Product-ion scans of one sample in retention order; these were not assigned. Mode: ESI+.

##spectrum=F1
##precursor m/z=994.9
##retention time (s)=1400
#mz	relative abundance
909.9	999
639.6	953
927.6	887
657.5	879
713.7	556
621.6	280
449.3	270
945.6	160
671.8	144
603.5	102
547.5	89
577.5	85
533.4	75
391.3	72
639.0	69
443.7	60
503.6	58
585.6	57
389.3	51
659.5	46
413.2	46
331.4	43
573.4	42
469.4	41
531.0	41
479.6	40
952.3	37
451.4	35
721.7	32
421.9	31
361.3	31
531.8	25
283.3	25
417.6	25
463.6	24

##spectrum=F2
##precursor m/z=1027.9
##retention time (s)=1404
#mz	relative abundance
1009.9	999
1010.9	268
984.0	132
985.0	55
977.7	32
729.7	32
995.7	29
979.1	27

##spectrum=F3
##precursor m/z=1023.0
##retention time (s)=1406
#mz	relative abundance
955.7	999
657.5	701
639.6	642
449.4	641
937.8	502
621.6	418
741.7	403
429.4	142
531.3	139
973.9	116
653.7	114
671.6	92
629.6	77
603.6	61
369.4	59
413.3	57
463.4	50
313.3	46
473.5	42
609.6	42
515.3	42
703.9	38
595.5	29
563.8	28
871.6	28
405.3	28
455.5	27
469.4	27
689.9	25
753.7	23
579.8	23
929.6	23
443.5	23
321.4	23
445.3	23
411.6	22

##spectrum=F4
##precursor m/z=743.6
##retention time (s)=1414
#mz	relative abundance
658.6	999
676.7	549
640.5	271
450.4	140
462.5	88
449.5	72
675.6	44
408.6	35
461.3	32
531.3	32
622.6	26

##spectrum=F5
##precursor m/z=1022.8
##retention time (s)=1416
#mz	relative abundance
657.6	999
639.5	878
955.7	750
937.8	675
741.7	506
449.3	400
621.5	314
653.6	138
443.3	108
671.5	100
603.6	84
937.1	79
973.7	77
497.5	71
919.7	51
531.4	48
425.4	43
545.3	42
513.7	41
355.3	38
579.7	37
921.7	36
353.4	36
331.4	35
313.4	34
533.3	34
451.6	30
389.3	29
429.6	29
453.6	28
477.3	26
393.2	24
417.3	23
613.5	22
329.4	21
471.4	21

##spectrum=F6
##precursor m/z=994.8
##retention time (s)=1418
#mz	relative abundance
927.8	999
657.6	970
639.6	859
909.7	635
621.6	614
713.5	546
449.4	541
515.5	107
443.4	100
595.6	87
891.7	86
431.3	62
411.5	56
731.7	54
429.4	51
371.2	49
425.5	48
313.4	45
601.4	43
331.3	43
613.4	42
531.6	42
671.6	40
577.4	35
559.6	34
405.4	32
407.5	32
585.5	31
689.6	31
415.5	31
389.5	31
945.8	30
469.4	30
305.2	27
413.5	27
533.3	27

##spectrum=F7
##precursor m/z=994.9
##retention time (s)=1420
#mz	relative abundance
927.8	999
657.6	899
639.5	828
909.8	700
621.5	551
713.7	543
449.3	459
603.7	117
443.4	100
431.6	93
671.6	82
413.2	77
513.5	69
331.3	68
481.5	56
515.3	54
891.7	50
531.3	43
601.5	38
946.0	36
585.4	36
345.5	32
429.5	32
653.7	31
613.6	31
533.4	30
411.4	26
577.7	26
731.7	25
497.7	24
387.1	24
641.8	23

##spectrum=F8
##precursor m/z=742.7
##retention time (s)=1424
#mz	relative abundance
657.5	999
675.6	669
449.3	312
639.6	203
461.4	179
621.6	50
693.7	32
531.3	28
431.3	27
407.4	25
443.3	24
447.4	24
658.6	23

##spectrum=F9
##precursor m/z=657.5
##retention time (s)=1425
#mz	relative abundance
639.6	999
621.7	392
497.5	172
443.5	135
595.8	132
265.2	111
449.3	84
479.5	82
515.6	73
331.5	67
577.6	65
429.4	65
371.4	63
603.5	61
405.3	60
613.7	60
425.6	51
469.5	48
369.3	47
531.5	46
387.4	44
487.5	43
343.2	43
455.5	41
263.3	39
247.3	39
293.3	35
433.5	34
349.7	34
347.1	33
489.1	31
485.6	29
307.1	27
323.3	27
251.3	26
547.6	26

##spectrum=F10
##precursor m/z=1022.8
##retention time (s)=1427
#mz	relative abundance
657.5	999
955.7	986
639.6	891
937.8	776
741.6	541
621.6	432
449.4	380
671.5	165
653.6	115
973.8	103
431.3	98
443.4	83
515.4	76
429.3	73
463.4	67
635.6	65
513.3	63
595.6	59
603.6	56
497.5	52
451.5	51
531.3	51
331.2	50
425.4	42
533.4	41
387.3	40
413.3	40
545.5	34
919.9	33
469.5	27
389.4	27
759.8	23
371.3	21

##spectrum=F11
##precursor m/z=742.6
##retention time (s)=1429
#mz	relative abundance
657.6	999
675.5	630
449.4	291
639.6	160
461.4	145
621.5	51
407.4	37
693.5	25
429.4	20
447.4	20
531.4	20

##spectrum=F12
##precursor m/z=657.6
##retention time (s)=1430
#mz	relative abundance
639.6	999
621.6	266
497.5	127
595.7	96
443.3	83
613.5	74
429.4	67
387.4	60
425.5	58
449.4	57
469.5	57
515.5	56
603.8	53
577.8	51
487.5	48
389.2	48
263.1	37
451.4	35
479.6	31
471.4	29
531.3	29
327.3	28
359.3	28
313.4	25
331.3	24
247.2	24
495.6	22
453.6	21
369.2	21

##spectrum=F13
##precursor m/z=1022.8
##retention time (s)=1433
#mz	relative abundance
955.8	999
657.6	977
639.5	836
937.7	699
741.6	486
449.3	425
621.6	418
653.6	128
671.6	110
973.8	96
603.5	89
595.7	77
425.4	72
443.4	70
497.5	66
431.4	61
515.4	61
463.3	58
429.4	56
331.3	54
635.6	50
387.4	48
531.5	38
413.4	37
759.6	31
513.5	31
389.2	30
919.9	30
927.7	30
585.5	28
545.3	26
529.6	25
471.4	24
477.3	23
405.3	22
969.6	21

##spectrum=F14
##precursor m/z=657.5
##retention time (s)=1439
#mz	relative abundance
639.5	999
449.4	211
621.6	180
613.5	110
595.6	74
389.4	73
531.7	62
331.4	58
319.4	56
289.3	48
307.4	47
429.5	43
433.4	41
213.1	39
427.5	38
511.5	38
301.2	33
461.4	33
269.2	30
479.9	28
263.4	28
315.2	27
443.3	27
367.4	25
565.6	24
487.5	24
371.4	23
359.5	23
405.2	23
513.5	23
275.0	22
196.3	22
399.2	21

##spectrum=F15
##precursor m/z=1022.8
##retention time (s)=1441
#mz	relative abundance
657.6	999
955.7	937
639.5	846
937.7	682
741.6	555
621.5	436
449.4	435
671.6	135
653.5	113
927.6	107
515.4	105
973.9	84
429.5	77
443.5	66
603.6	66
331.3	57
431.5	55
531.5	49
635.5	48
919.7	46
497.5	44
389.4	41
463.5	40
595.6	38
425.5	36
513.5	34
629.5	34
413.4	34
451.6	33
909.7	31
577.6	27
559.6	26
689.8	24
411.4	24
387.3	24
371.4	24

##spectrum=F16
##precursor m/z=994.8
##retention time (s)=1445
#mz	relative abundance
657.5	999
927.7	924
639.5	810
909.8	638
449.3	511
621.6	488
713.6	453
945.8	115
515.4	78
431.3	59
531.4	58
443.5	58
603.6	57
429.4	55
497.4	50
909.2	49
331.2	45
513.4	43
671.7	41
595.6	39
891.7	37
389.4	37
577.6	35
601.4	34
425.4	33
413.4	32
731.7	32
689.8	31
405.3	29
451.5	29
533.5	28
469.5	28
369.4	28
653.7	21

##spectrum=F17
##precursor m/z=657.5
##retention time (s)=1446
#mz	relative abundance
639.5	999
621.6	223
425.4	129
449.3	103
429.4	94
443.4	73
513.4	72
595.6	56
469.2	48
319.3	43
531.2	41
275.2	40
603.6	38
389.4	37
585.6	37
487.5	35
431.4	30
363.3	28
331.4	27
533.6	27
349.3	26
411.5	26
243.1	26
555.8	26
305.3	25
515.5	24
489.6	23
237.3	21
453.6	20

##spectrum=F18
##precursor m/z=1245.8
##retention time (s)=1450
#mz	relative abundance
1245.9	999
891.7	427
621.6	330
603.6	253
975.7	170
957.7	158
910.1	133
939.8	115
1227.8	115
577.7	91
559.5	59
639.6	55
909.4	49
921.6	43
497.4	40
585.5	35
1210.1	27
479.4	27
895.6	25
797.7	25
567.7	24
523.8	20
549.3	19
989.9	17
369.5	15
433.4	15
537.4	13
877.7	12
889.6	12
847.8	12
513.4	11
623.4	10
387.3	10
685.8	10
667.6	10
595.7	9

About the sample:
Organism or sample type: Celastrus orbiculatus
Mass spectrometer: Thermo LTQ
Data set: 20200424 Celastrace orbiculatus CBNU
MassIVE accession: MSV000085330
